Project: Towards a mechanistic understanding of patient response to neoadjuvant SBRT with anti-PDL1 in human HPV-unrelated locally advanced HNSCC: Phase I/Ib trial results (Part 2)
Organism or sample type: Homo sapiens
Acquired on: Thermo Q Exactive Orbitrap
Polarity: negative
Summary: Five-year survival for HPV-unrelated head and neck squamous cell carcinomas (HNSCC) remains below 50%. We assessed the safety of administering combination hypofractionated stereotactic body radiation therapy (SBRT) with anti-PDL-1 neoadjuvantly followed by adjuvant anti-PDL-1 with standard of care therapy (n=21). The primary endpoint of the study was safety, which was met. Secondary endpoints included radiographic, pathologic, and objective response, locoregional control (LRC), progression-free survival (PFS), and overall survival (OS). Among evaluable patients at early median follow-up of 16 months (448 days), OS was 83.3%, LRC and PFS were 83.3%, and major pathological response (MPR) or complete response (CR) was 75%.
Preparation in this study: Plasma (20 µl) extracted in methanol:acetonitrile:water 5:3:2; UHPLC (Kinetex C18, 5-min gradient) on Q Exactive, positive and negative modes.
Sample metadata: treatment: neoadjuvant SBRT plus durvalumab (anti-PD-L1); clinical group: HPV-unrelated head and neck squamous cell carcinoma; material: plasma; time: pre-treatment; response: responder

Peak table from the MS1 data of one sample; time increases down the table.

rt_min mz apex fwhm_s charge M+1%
3.78 160.062 6.0e4 2 - -
3.78 236.971 5.9e4 1 - -
3.78 202.073 5.5e4 2 - -
3.78 132.867 4.9e4 2 - -
3.78 204.088 4.9e4 3 - -
3.78 80.024 4.9e4 3 - -
3.78 201.077 4.9e4 3 - -
3.78 216.089 4.8e4 2 - -
3.78 156.056 4.6e4 5 - -
3.78 135.970 4.6e4 2 - -
3.78 789.613 4.4e4 3 1 47
3.78 158.071 4.3e4 3 - -
3.78 175.098 4.2e4 4 - -
3.78 243.100 4.2e4 3 - -
3.78 140.045 4.1e4 3 - -
3.78 191.093 4.1e4 4 - -
3.78 176.093 3.9e4 4 - -
3.78 214.109 3.7e4 2 - -
3.78 202.109 3.7e4 3 - -
3.78 171.019 3.6e4 15 - -
3.78 122.071 3.5e4 4 - -
3.78 151.061 3.4e4 3 - -
3.78 166.061 3.4e4 3 - -
3.78 248.973 3.2e4 1 - -
3.78 215.092 3.2e4 3 - -
3.78 230.104 3.0e4 4 - -
3.78 164.082 2.9e4 5 - -
3.78 217.084 2.9e4 2 - -
3.78 268.132 2.8e4 3 - -
3.78 218.104 2.8e4 4 - -
3.78 241.120 2.7e4 2 - -
3.78 733.552 2.7e4 2 - -
3.78 687.540 2.7e4 2 - -
3.78 138.018 2.4e4 8 - -
3.78 193.072 2.3e4 4 - -
3.78 775.597 2.3e4 2 - -
3.79 274.879 1.5e5 1 - -
3.79 160.934 1.1e5 1 - -
3.79 146.071 1.1e5 4 - -
3.79 202.987 1.1e5 2 - -
3.79 201.025 1.1e5 2 - -
3.79 210.930 1.1e5 1 - -
3.79 215.009 1.0e5 15 - -
3.79 192.911 8.9e4 1 - -
3.79 165.018 8.8e4 3 - -
3.79 201.113 7.9e4 3 - -
3.79 160.910 7.6e4 2 - -
3.79 225.089 6.8e4 3 - -
3.79 185.082 5.8e4 3 - -
3.79 232.924 5.0e4 3 - -
3.79 227.201 4.7e4 13 - -
3.79 183.067 4.5e4 3 - -
3.79 93.044 3.4e4 6 - -
3.79 135.894 1.6e5 2 - -
3.79 171.102 1.4e5 3 - -
3.79 73.028 1.3e5 21 - -
3.79 241.144 1.2e5 2 - -
3.79 197.901 1.2e5 2 - -
3.79 174.953 1.1e5 3 - -
3.79 123.901 1.0e5 3 - -
3.79 240.160 8.4e4 2 - -
3.79 253.809 7.4e4 3 - -
3.79 131.070 7.0e4 4 - -
3.79 229.144 6.6e4 3 - -
3.79 215.128 6.3e4 2 - -
3.79 137.891 6.3e4 3 - -
3.79 132.899 6.0e4 3 - -
3.79 187.009 5.3e4 3 - -
3.79 188.971 4.4e4 2 - -
3.79 315.181 4.2e4 2 - -
3.79 125.899 3.9e4 4 - -
3.79 290.904 3.7e4 3 - -
3.79 145.061 3.4e4 4 - -
3.79 189.112 3.1e4 5 - -
3.79 228.160 2.9e4 2 - -
3.79 221.081 2.5e4 4 - -
3.79 257.139 2.1e4 5 - -
3.79 241.217 2.1e4 11 - -
3.80 176.948 1.5e5 6 - -
3.80 295.807 7.3e4 3 - -
3.80 281.249 6.4e4 6 - -
3.80 604.363 5.6e4 2 - -
3.80 145.086 4.9e4 4 - -
3.80 269.176 4.5e4 2 - -
3.80 185.117 4.4e4 4 - -
3.80 142.980 3.8e4 3 - -
3.80 130.086 3.7e4 6 - -
3.80 144.976 3.5e4 2 - -
3.80 227.128 3.4e4 2 - -
3.80 268.192 3.4e4 2 - -
3.80 88.039 3.3e4 5 - -
3.80 231.123 3.2e4 4 - -
3.80 259.155 3.1e4 4 - -
3.80 273.171 3.1e4 2 - -
3.80 217.144 3.1e4 5 - -
3.80 145.031 2.6e4 6 - -
3.80 309.171 2.5e4 2 - -
3.80 138.969 2.4e4 2 - -
3.80 480.310 2.1e4 4 - -
3.80 283.191 1.4e5 2 - -
3.80 282.207 1.2e5 2 - -
3.80 173.117 1.2e5 4 - -
3.80 347.003 1.1e5 16 - -
3.80 964.479 6.4e4 1 - -
3.80 964.591 4.6e4 2 - -
3.80 257.176 4.3e4 2 - -
3.80 293.176 4.2e4 2 - -
3.80 275.054 4.2e4 4 - -
3.80 348.997 4.2e4 9 - -
3.80 199.133 3.3e4 3 - -
3.80 203.128 3.0e4 5 - -
3.80 253.217 2.6e4 8 - -
3.80 351.997 2.4e4 2 - -
3.80 245.139 2.4e4 4 - -
3.80 303.145 2.1e4 5 - -
3.80 151.039 1.9e4 7 - -
3.80 177.948 1.7e4 4 - -
3.81 154.946 1.3e5 6 - -
3.81 187.133 1.1e5 4 - -
3.81 201.149 7.0e4 4 - -
3.81 285.207 4.4e4 2 - -
3.81 98.954 3.6e4 4 - -
3.81 213.149 3.3e4 2 - -
3.81 173.957 3.1e4 6 - -
3.81 964.370 2.8e4 2 - -
3.81 112.936 2.5e4 4 - -
3.81 329.288 2.2e4 2 - -
3.81 401.290 1.5e4 2 - -
3.82 172.997 3.6e4 5 - -
3.82 313.238 1.5e4 2 - -
3.82 285.989 1.1e5 5 - -
3.82 554.301 1.0e5 4 1 28
3.82 236.916 8.7e4 5 - -
3.82 376.226 6.4e4 5 - -
3.82 156.996 5.9e4 4 - -
3.82 504.308 4.1e4 3 - -
3.82 196.885 4.0e4 5 - -
3.82 215.165 3.4e4 4 - -
3.82 227.165 2.7e4 3 - -
3.82 164.888 2.7e4 5 - -
3.82 93.000 1.9e4 14 - -
3.82 346.056 1.9e4 16 - -
3.82 161.889 1.8e4 6 - -
3.82 171.047 1.7e4 17 - -
3.82 963.589 1.6e4 3 - -
3.82 125.899 1.5e4 7 - -
3.83 76.969 1.5e5 16 - -
3.83 636.261 4.8e4 3 1 34
3.83 231.160 4.3e4 5 - -
3.83 229.180 3.2e4 5 - -
3.83 245.175 2.5e4 6 - -
3.83 292.900 1.2e4 5 - -
3.84 158.892 1.6e5 2 - -
3.84 171.138 1.0e5 9 - -
3.84 307.958 2.8e4 7 - -
3.84 243.196 2.3e4 5 - -
3.85 433.236 5.4e4 3 - -
3.85 204.903 3.3e4 19 - -
3.85 202.902 2.7e4 17 - -
3.85 763.560 2.4e4 6 1 50
3.85 259.191 1.8e4 7 - -
3.85 257.212 1.4e4 4 - -
3.85 239.911 1.3e4 3 - -
3.85 169.122 1.1e4 11 - -
3.85 155.107 1.1e4 3 - -
3.85 820.567 1.0e4 3 - -
3.85 299.099 1.0e5 14 - -
3.85 178.944 8.1e4 7 - -
3.85 95.979 7.8e4 32 - -
3.85 238.911 6.9e4 5 - -
3.85 271.228 5.2e4 5 - -
3.85 274.879 5.0e4 5 - -
3.85 146.024 4.6e4 23 - -
3.85 161.099 4.3e4 14 - -
3.85 278.870 4.1e4 5 - -
3.85 240.077 3.7e4 9 - -
3.85 277.874 3.7e4 5 - -
3.85 299.044 3.4e4 9 - -
3.85 269.212 2.9e4 5 - -
3.85 201.904 2.6e4 17 - -
3.85 818.554 2.6e4 6 - -
3.85 287.223 2.1e4 6 - -
3.85 206.905 1.8e4 8 - -
3.85 352.856 1.8e4 7 - -
3.85 316.890 1.6e4 12 - -
3.85 380.257 1.6e4 9 - -
3.85 99.970 1.6e4 3 - -
3.85 273.207 1.6e4 6 - -
3.85 203.904 1.5e4 22 - -
3.85 200.903 1.4e4 18 - -
3.85 297.243 1.1e4 4 - -
3.86 199.896 5.7e4 4 - -
3.86 185.154 2.7e4 6 - -
3.86 84.020 1.3e4 4 - -
3.87 178.883 1.4e4 7 - -
3.87 118.997 1.2e4 6 - -
3.88 146.045 1.0e4 8 - -
3.89 200.892 1.1e5 4 - -
3.89 116.933 1.0e5 4 - -
3.89 329.030 9.1e4 11 1 11
